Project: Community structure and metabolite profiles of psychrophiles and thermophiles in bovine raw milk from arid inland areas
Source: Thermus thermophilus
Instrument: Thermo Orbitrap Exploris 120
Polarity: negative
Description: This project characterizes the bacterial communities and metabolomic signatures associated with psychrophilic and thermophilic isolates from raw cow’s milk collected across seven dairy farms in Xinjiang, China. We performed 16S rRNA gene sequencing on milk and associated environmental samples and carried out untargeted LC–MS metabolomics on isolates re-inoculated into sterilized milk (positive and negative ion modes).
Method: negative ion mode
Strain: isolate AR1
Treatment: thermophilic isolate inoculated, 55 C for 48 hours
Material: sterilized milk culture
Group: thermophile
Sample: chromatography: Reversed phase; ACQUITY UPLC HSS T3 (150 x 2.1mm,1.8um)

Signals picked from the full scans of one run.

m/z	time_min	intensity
137.0228	0.74	1.5e5
234.8027	0.74	1.4e5
233.8006	0.74	1.3e5
228.8041	0.74	1.3e5
351.0023	0.74	1.3e5
276.9320	0.74	1.2e5
232.8015	0.74	1.2e5
231.8032	0.74	1.2e5
182.8619	0.74	1.1e5
336.9018	0.74	1.1e5
252.8384	0.74	1.1e5
250.9666	0.74	1.1e5
329.9231	0.74	1.0e5
356.9160	0.74	9.0e4
130.8895	0.74	8.0e4
146.8670	0.74	7.5e4
352.9445	0.74	6.8e4
310.9335	0.74	6.5e4
307.9884	0.74	6.5e4
128.8924	0.74	6.4e4
480.8308	0.74	6.4e4
333.9031	0.74	6.2e4
200.9505	0.74	6.0e4
251.9458	0.74	6.0e4
235.9204	0.74	5.8e4
201.8024	0.74	5.6e4
235.7998	0.74	5.5e4
340.8902	0.74	5.3e4
365.9592	0.74	5.2e4
115.0211	0.74	5.2e4
234.9315	0.74	4.9e4
232.9562	0.74	4.9e4
253.9419	0.74	4.5e4
309.8565	0.74	4.2e4
383.9699	0.74	3.8e4
289.9078	0.74	3.7e4
181.8575	0.74	3.6e4
295.8863	0.74	3.5e4
333.9153	0.74	3.5e4
311.9125	0.74	3.3e4
275.9360	0.74	3.1e4
304.9463	0.74	2.8e4
105.0196	0.74	2.8e4
271.2284	0.74	2.8e4
154.8987	0.74	2.8e4
193.0358	0.74	2.7e4
193.8158	0.74	2.6e4
163.8406	0.74	1.6e5
255.8376	0.74	1.5e5
132.0305	0.74	1.4e5
177.8602	0.74	1.3e5
174.8612	0.74	1.2e5
168.8325	0.74	1.2e5
292.1045	0.74	1.1e5
212.1044	0.74	1.0e5
228.9645	0.74	1.0e5
257.8372	0.74	9.8e4
182.8568	0.74	9.5e4
300.9994	0.74	8.7e4
187.0727	0.74	8.3e4
351.9138	0.74	7.7e4
352.9112	0.74	7.5e4
241.9411	0.74	7.4e4
197.0225	0.74	6.8e4
153.0196	0.74	6.7e4
179.8607	0.74	6.5e4
334.9013	0.74	6.5e4
197.9583	0.74	6.5e4
167.8346	0.74	6.4e4
137.8739	0.74	6.4e4
129.0196	0.74	6.3e4
144.0305	0.74	5.3e4
201.0772	0.74	5.3e4
306.8574	0.74	4.9e4
173.0564	0.74	4.9e4
335.9020	0.74	4.8e4
332.9023	0.74	4.7e4
202.0724	0.74	4.7e4
358.9127	0.74	4.6e4
103.0403	0.74	4.5e4
126.0199	0.74	4.5e4
348.9145	0.74	4.4e4
199.9542	0.74	4.4e4
116.0356	0.74	4.4e4
310.8553	0.74	4.3e4
306.9421	0.74	4.2e4
315.1318	0.74	4.2e4
172.0618	0.74	4.1e4
185.0571	0.74	4.0e4
321.0835	0.74	3.9e4
304.8872	0.74	3.0e4
154.8692	0.74	3.0e4
118.8997	0.74	2.4e4
270.9760	0.74	1.9e4
145.0145	0.74	1.9e4
350.9148	0.75	1.4e5
187.0423	0.75	1.2e5
243.9685	0.75	1.1e5
239.9453	0.75	1.1e5
160.0619	0.75	9.8e4
